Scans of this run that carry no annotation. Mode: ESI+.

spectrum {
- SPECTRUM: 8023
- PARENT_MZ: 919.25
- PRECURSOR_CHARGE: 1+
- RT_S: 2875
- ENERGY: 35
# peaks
add_peak(287.01, 1000) add_peak(288.05, 203)
}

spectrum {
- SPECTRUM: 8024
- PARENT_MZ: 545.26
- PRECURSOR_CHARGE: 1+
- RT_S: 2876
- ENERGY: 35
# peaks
add_peak(171.07, 74) add_peak(243.00, 115) add_peak(260.99, 235) add_peak(271.13, 122) add_peak(278.90, 442) add_peak(296.92, 256) add_peak(351.00, 64) add_peak(383.27, 124) add_peak(416.28, 94) add_peak(429.05, 101)
add_peak(465.06, 102) add_peak(473.20, 96) add_peak(490.94, 338) add_peak(500.30, 83) add_peak(509.01, 546) add_peak(526.26, 101) add_peak(527.08, 1000) add_peak(535.98, 78)
}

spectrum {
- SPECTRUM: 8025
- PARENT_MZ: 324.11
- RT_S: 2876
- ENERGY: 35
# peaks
add_peak(176.98, 1000) add_peak(268.13, 947)
}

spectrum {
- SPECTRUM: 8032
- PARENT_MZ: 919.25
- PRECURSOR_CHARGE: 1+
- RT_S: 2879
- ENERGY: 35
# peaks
add_peak(287.15, 1000)
}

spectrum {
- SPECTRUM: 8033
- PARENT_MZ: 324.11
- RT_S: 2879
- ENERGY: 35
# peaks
add_peak(176.97, 1000) add_peak(268.13, 940)
}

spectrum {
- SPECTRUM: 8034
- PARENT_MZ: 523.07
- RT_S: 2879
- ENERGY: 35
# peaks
add_peak(176.93, 116) add_peak(194.97, 1000) add_peak(443.04, 446) add_peak(479.31, 51) add_peak(505.26, 58)
}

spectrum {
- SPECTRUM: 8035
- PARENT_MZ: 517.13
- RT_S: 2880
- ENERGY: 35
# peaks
add_peak(162.88, 72) add_peak(396.27, 74) add_peak(428.80, 53) add_peak(473.29, 70) add_peak(479.03, 47) add_peak(499.08, 1000)
}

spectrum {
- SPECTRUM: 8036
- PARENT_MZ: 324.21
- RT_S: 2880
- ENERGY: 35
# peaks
add_peak(176.92, 1000) add_peak(268.08, 956)
}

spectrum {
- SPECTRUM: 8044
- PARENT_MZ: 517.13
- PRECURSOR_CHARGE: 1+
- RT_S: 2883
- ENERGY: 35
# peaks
add_peak(499.16, 1000)
}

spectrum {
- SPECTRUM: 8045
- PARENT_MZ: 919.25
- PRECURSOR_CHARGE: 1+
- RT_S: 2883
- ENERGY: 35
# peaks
add_peak(287.09, 1000)
}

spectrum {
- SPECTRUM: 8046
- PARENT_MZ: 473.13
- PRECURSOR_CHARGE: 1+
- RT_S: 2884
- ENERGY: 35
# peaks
add_peak(145.05, 119) add_peak(163.21, 82) add_peak(207.11, 291) add_peak(225.08, 1000) add_peak(280.15, 171) add_peak(311.32, 77) add_peak(319.19, 72) add_peak(336.42, 67) add_peak(348.99, 102) add_peak(369.27, 187)
add_peak(371.42, 82) add_peak(408.75, 351) add_peak(427.55, 157) add_peak(429.26, 245) add_peak(437.35, 115) add_peak(443.26, 69) add_peak(455.28, 767) add_peak(464.78, 240)
}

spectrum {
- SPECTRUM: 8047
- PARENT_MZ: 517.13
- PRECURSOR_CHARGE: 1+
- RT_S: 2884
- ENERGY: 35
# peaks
add_peak(179.03, 48) add_peak(207.02, 107) add_peak(225.10, 148) add_peak(500.16, 1000)
}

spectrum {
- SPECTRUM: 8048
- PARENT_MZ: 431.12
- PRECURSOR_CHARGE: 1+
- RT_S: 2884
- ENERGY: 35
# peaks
add_peak(183.04, 584) add_peak(207.12, 124) add_peak(225.10, 247) add_peak(249.08, 226) add_peak(273.05, 42) add_peak(291.14, 186) add_peak(342.22, 61) add_peak(386.32, 45) add_peak(395.12, 417) add_peak(413.05, 1000)
}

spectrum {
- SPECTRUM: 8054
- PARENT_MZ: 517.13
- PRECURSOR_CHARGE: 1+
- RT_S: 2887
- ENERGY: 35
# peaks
add_peak(499.12, 1000)
}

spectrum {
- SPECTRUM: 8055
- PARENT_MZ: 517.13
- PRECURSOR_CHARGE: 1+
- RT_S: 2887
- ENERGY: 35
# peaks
add_peak(207.12, 47) add_peak(225.06, 126) add_peak(500.13, 1000)
}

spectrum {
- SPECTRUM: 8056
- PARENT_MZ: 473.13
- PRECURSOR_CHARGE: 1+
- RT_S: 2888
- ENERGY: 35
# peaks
add_peak(178.97, 145) add_peak(199.17, 126) add_peak(204.19, 131) add_peak(206.97, 207) add_peak(225.12, 1000) add_peak(265.28, 270) add_peak(285.93, 172) add_peak(310.91, 168) add_peak(335.49, 92) add_peak(385.43, 310)
add_peak(387.01, 172) add_peak(411.36, 181) add_peak(413.54, 145) add_peak(428.15, 121) add_peak(429.17, 289) add_peak(437.18, 168) add_peak(454.89, 255) add_peak(455.60, 304)
}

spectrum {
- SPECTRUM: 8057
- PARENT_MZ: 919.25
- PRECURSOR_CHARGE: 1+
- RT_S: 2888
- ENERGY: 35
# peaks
add_peak(287.01, 1000)
}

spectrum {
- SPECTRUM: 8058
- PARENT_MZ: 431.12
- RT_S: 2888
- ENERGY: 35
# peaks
add_peak(140.90, 45) add_peak(182.93, 880) add_peak(207.03, 217) add_peak(225.05, 419) add_peak(249.13, 219) add_peak(272.97, 50) add_peak(291.03, 305) add_peak(342.31, 52) add_peak(377.23, 72) add_peak(386.13, 102)
add_peak(395.01, 498) add_peak(412.51, 133) add_peak(413.19, 1000)
}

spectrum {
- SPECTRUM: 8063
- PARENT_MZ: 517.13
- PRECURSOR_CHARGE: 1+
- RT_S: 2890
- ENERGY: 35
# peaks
add_peak(225.07, 75) add_peak(500.11, 1000)
}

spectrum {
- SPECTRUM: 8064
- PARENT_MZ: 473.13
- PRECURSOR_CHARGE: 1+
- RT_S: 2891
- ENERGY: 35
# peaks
add_peak(179.14, 276) add_peak(207.05, 373) add_peak(225.03, 1000) add_peak(254.72, 156) add_peak(262.18, 166) add_peak(308.36, 243) add_peak(311.12, 205) add_peak(341.07, 247) add_peak(370.70, 289) add_peak(386.41, 435)
add_peak(418.34, 145) add_peak(426.96, 165) add_peak(429.27, 650) add_peak(437.13, 876) add_peak(443.17, 156) add_peak(445.30, 378) add_peak(455.37, 724) add_peak(456.14, 331)
}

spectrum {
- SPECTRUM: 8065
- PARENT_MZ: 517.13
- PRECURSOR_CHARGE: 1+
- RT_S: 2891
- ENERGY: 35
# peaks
add_peak(357.01, 62) add_peak(439.39, 43) add_peak(468.97, 52) add_peak(482.99, 41) add_peak(501.14, 1000)
}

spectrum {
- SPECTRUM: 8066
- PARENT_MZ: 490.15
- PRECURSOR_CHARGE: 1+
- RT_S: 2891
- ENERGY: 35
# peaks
add_peak(215.11, 130) add_peak(225.17, 220) add_peak(233.11, 85) add_peak(251.03, 95) add_peak(271.01, 116) add_peak(351.11, 242) add_peak(396.64, 88) add_peak(404.04, 88) add_peak(409.53, 144) add_peak(415.55, 144)
add_peak(416.20, 133) add_peak(417.42, 134) add_peak(425.91, 93) add_peak(454.47, 328) add_peak(457.16, 253) add_peak(471.33, 199) add_peak(472.40, 1000) add_peak(473.24, 309)
}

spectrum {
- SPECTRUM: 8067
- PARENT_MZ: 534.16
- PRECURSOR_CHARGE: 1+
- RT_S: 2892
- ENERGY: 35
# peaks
add_peak(197.04, 216) add_peak(221.05, 254) add_peak(225.21, 482) add_peak(296.22, 1000) add_peak(340.27, 274) add_peak(371.26, 419) add_peak(405.70, 255) add_peak(422.97, 369) add_peak(445.12, 571) add_peak(452.43, 969)
add_peak(471.29, 558) add_peak(473.10, 340) add_peak(481.06, 248) add_peak(490.76, 608) add_peak(498.00, 232) add_peak(501.24, 280) add_peak(516.09, 990) add_peak(524.76, 696)
}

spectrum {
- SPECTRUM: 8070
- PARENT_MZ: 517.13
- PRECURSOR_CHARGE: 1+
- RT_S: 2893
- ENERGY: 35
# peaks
add_peak(449.27, 40) add_peak(483.09, 94) add_peak(501.11, 1000)
}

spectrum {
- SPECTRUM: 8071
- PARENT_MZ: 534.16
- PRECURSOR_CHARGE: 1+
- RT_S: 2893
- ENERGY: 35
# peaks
add_peak(251.05, 187) add_peak(255.08, 239) add_peak(273.59, 214) add_peak(295.47, 702) add_peak(327.45, 183) add_peak(333.19, 274) add_peak(372.13, 220) add_peak(378.36, 316) add_peak(387.03, 271) add_peak(395.99, 196)
add_peak(459.36, 263) add_peak(480.42, 173) add_peak(486.14, 355) add_peak(487.33, 203) add_peak(516.21, 763) add_peak(517.12, 364) add_peak(524.92, 1000) add_peak(525.69, 179)
}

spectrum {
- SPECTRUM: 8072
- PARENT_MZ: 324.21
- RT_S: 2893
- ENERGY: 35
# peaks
add_peak(177.02, 156) add_peak(268.13, 1000)
}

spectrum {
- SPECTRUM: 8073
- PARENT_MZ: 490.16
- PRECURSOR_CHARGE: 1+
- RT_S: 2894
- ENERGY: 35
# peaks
add_peak(201.08, 516) add_peak(212.90, 111) add_peak(215.00, 209) add_peak(283.16, 111) add_peak(321.26, 144) add_peak(333.25, 211) add_peak(351.75, 174) add_peak(357.43, 135) add_peak(366.99, 107) add_peak(374.13, 158)
add_peak(417.11, 135) add_peak(454.40, 103) add_peak(458.10, 270) add_peak(468.49, 120) add_peak(471.11, 111) add_peak(472.29, 1000) add_peak(473.12, 98) add_peak(480.77, 346)
}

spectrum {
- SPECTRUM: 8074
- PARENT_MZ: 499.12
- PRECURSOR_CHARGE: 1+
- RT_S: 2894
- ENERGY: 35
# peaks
add_peak(144.92, 58) add_peak(163.00, 922) add_peak(319.16, 1000) add_peak(455.28, 57) add_peak(481.26, 161)
}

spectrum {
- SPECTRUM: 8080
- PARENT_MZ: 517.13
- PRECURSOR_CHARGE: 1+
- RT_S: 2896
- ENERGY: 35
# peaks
add_peak(458.45, 60) add_peak(501.17, 1000)
}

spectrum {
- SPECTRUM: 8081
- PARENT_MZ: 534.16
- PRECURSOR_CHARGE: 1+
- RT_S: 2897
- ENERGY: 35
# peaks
add_peak(221.19, 198) add_peak(229.74, 307) add_peak(273.75, 255) add_peak(316.42, 241) add_peak(383.24, 224) add_peak(386.86, 355) add_peak(387.48, 201) add_peak(403.31, 211) add_peak(404.26, 267) add_peak(419.60, 246)
add_peak(427.82, 190) add_peak(450.18, 194) add_peak(461.17, 269) add_peak(471.00, 341) add_peak(473.36, 188) add_peak(516.39, 1000) add_peak(517.27, 291) add_peak(524.99, 520)
}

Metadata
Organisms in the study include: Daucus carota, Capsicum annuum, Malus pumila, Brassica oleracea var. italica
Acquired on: LTQ-FT (Thermo Fisher Scientific)
Sample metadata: organism: Daucus carota; isolate: KDRI2022_SE62_KP004; tissue: root
Title: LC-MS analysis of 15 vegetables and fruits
